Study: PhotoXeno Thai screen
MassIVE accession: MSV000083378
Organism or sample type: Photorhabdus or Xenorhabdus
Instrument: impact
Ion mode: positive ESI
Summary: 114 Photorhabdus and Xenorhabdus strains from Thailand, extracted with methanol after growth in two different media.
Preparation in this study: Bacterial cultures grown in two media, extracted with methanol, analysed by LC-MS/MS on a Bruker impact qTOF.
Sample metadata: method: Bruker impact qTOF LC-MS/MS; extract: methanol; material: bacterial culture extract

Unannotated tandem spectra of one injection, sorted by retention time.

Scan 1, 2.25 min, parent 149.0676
123.091 100
124.099 28
103.053 27
97.075 9
105.044 6
134.046 6
106.064 6
106.052 6
131.047 5

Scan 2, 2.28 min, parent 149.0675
123.091 100
124.099 24
103.052 19
97.075 14
134.046 12
132.046 6
104.048 5
106.051 4
131.049 4

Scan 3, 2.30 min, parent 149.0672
123.091 100
103.053 39
124.098 34
106.063 13
104.049 12
134.047 12
132.045 10
106.052 9
97.074 6
131.049 5
121.077 5
108.068 5
105.044 4

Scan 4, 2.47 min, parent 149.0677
103.052 100
134.046 39
132.044 34
105.044 25
106.052 19
131.048 19
106.065 15
95.049 13
107.058 10
149.071 10
128.055 8
108.020 8
107.071 8
117.053 8
123.089 7
115.054 6
130.039 6
118.065 6

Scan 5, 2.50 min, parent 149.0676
103.053 100
134.046 69
106.051 30
106.064 24
105.044 24
132.045 19
131.047 18
102.043 14
104.051 13
149.071 12
95.048 7
121.088 7
123.091 7
133.048 6
108.068 6
122.078 5
105.068 5
147.061 5

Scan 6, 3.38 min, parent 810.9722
188.092 100
170.081 66
138.054 48
128.070 26
126.054 22
218.066 20
168.066 18
204.086 15
421.145 14
608.229 14
189.095 9
146.080 8
405.148 7
200.055 7
171.084 6
236.076 5
186.076 4
423.158 4

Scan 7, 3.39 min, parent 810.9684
188.092 100
170.081 44
608.229 30
138.054 24
421.145 20
168.065 16
218.065 13
204.086 13
609.232 10
405.150 9
189.094 8
128.070 8
423.159 8
126.054 6
236.077 5
810.969 5

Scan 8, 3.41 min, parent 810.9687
188.092 100
170.081 43
608.228 34
138.054 23
421.145 22
168.066 18
218.066 16
204.087 14
609.232 10
405.150 9
189.095 9
128.070 8
423.160 8
126.054 6
186.076 5
810.969 5
236.077 4

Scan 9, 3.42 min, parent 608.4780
188.092 100
138.054 92
170.081 81
128.070 52
126.054 25
218.065 22
168.065 21
146.081 16
200.055 13
171.085 11
110.059 10
111.042 10
421.143 9
96.042 8
204.086 7
139.057 7
405.151 7
186.075 7

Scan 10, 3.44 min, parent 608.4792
188.092 100
170.081 56
138.054 55
168.066 22
421.145 21
218.066 19
128.069 16
608.484 16
204.086 11
189.096 10
126.055 9
405.151 9
423.162 7
236.075 7
146.080 6
200.055 5
186.076 5
171.084 4

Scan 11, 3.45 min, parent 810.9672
188.092 100
170.081 41
608.229 35
138.054 25
421.145 21
168.066 20
218.066 15
204.086 14
405.151 10
609.233 10
189.095 8
128.070 8
423.160 7
126.054 5
186.076 4

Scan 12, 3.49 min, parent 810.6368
188.092 100
170.081 46
608.229 31
138.054 26
421.145 20
168.065 16
218.065 15
204.087 13
609.232 11
423.161 9
405.150 9
189.095 9
128.069 7
126.054 7
186.076 5
171.084 5
236.077 4

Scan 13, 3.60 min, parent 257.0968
257.100 100
209.128 71
149.071 70
191.119 45
163.122 34
121.075 30
100.112 28
134.957 28
167.118 26
193.098 21
139.122 19
106.064 16
108.043 16
127.031 16
135.090 14
98.058 13
96.043 11
237.123 11

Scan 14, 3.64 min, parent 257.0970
257.100 100
242.128 16
173.095 15
209.129 15
214.134 15
149.071 14
111.043 11
191.117 8
163.124 8
127.033 8
106.064 7
145.017 7
171.059 5
121.076 5
153.048 5
186.102 5
200.119 5
101.059 4

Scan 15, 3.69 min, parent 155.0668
113.060 100
99.042 88
152.015 87
111.043 70
103.053 63
107.048 60
97.009 48
127.075 32
143.073 30
155.068 23
153.022 17
125.004 17
137.058 17
115.053 16
95.048 14
114.063 10
134.004 10
112.054 9

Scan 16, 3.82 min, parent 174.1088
101.059 100
111.043 99
132.101 67
158.084 62
128.106 61
155.069 45
113.058 36
130.065 32
99.043 19
127.075 18
131.072 15
128.060 10
112.047 10
157.077 10
156.077 8
144.079 7
141.058 7
115.053 7

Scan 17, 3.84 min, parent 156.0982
99.043 100
113.058 77
111.042 59
127.073 49
103.053 39
107.048 19
143.072 18
100.987 11
112.050 11
131.049 10
137.059 8
100.046 7
97.037 7
130.062 7
128.071 6
95.057 6
115.054 6
140.047 6

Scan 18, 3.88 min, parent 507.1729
273.065 100
291.075 25
145.016 14
274.070 11
163.027 4

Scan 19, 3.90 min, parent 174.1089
132.101 100
128.106 94
130.064 38
111.043 37
101.058 28
158.085 18
155.070 13
129.109 11
131.069 7
157.074 7
97.063 6
113.059 6
133.104 6
103.053 6
99.044 5

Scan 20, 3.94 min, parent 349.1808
128.106 100
132.101 37
174.112 19
156.101 10
129.109 9

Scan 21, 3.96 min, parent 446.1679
273.065 100
371.174 46
226.063 29
128.107 28
195.020 23
145.017 21
369.185 20
291.075 19
105.069 18
111.053 17
274.072 16
183.033 16
277.115 16
358.152 16
165.101 16
217.062 16
144.079 14
275.100 14

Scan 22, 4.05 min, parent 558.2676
385.165 100
212.059 54
403.174 47
230.070 40
386.167 18
404.180 16
303.121 14
248.081 14
297.151 8
272.080 8
168.070 7
231.073 5
315.159 4
213.062 4
310.130 4
290.089 4

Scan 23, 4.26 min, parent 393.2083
393.210 100
149.022 11
247.109 8
144.065 7
229.101 6
160.042 5
129.071 5
174.093 5
169.032 5
180.102 4
131.049 4
103.053 4
138.054 4
95.059 4
120.080 4
136.074 4
211.069 4
390.201 4

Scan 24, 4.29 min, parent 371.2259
228.080 100
146.026 28
100.019 15
184.090 13
223.058 13
182.076 12
136.086 11
331.128 10
229.083 10
95.059 9
110.070 7
128.105 7
105.033 7
116.069 7
132.066 6
161.069 6
148.086 6
313.119 6

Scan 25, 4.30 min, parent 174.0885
157.076 100
142.052 47
130.064 25
103.054 23
117.068 20
129.071 16
128.062 14
115.050 14
140.049 13
131.056 12
132.068 11
155.058 10
105.044 9
117.055 9
104.055 8
146.076 8
156.080 7
158.077 7

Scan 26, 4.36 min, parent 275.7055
114.090 100
142.085 24
100.111 12
112.086 11
95.059 11
115.094 8
143.088 5
120.080 4

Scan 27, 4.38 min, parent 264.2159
222.058 100
114.090 96
262.098 60
142.086 59
118.064 41
176.053 32
213.159 29
185.165 23
120.082 16
164.071 14
104.999 12
150.129 12
202.193 11
217.077 9
223.062 8
115.093 7
221.090 7
245.129 7

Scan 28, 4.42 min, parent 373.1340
123.078 100
228.080 23
122.071 21
293.161 16
214.090 12
124.082 6
237.135 6
146.026 6
136.086 5
373.132 5
100.020 5
166.087 4

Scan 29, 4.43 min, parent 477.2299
120.043 100
477.231 87
391.133 21
380.166 19
116.071 15
439.154 14
273.071 13
234.078 13
168.066 12
146.059 11
207.059 11
396.194 10
214.106 8
121.085 8
243.117 8
230.141 8
120.079 8
265.121 8

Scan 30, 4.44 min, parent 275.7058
114.090 100
142.086 37
225.170 23
213.160 21
100.111 15
120.081 14
128.106 12
197.128 11
244.213 11
273.162 10
112.085 10
95.058 10
215.117 10
151.086 10
130.007 7
175.052 7
254.198 6
115.095 6
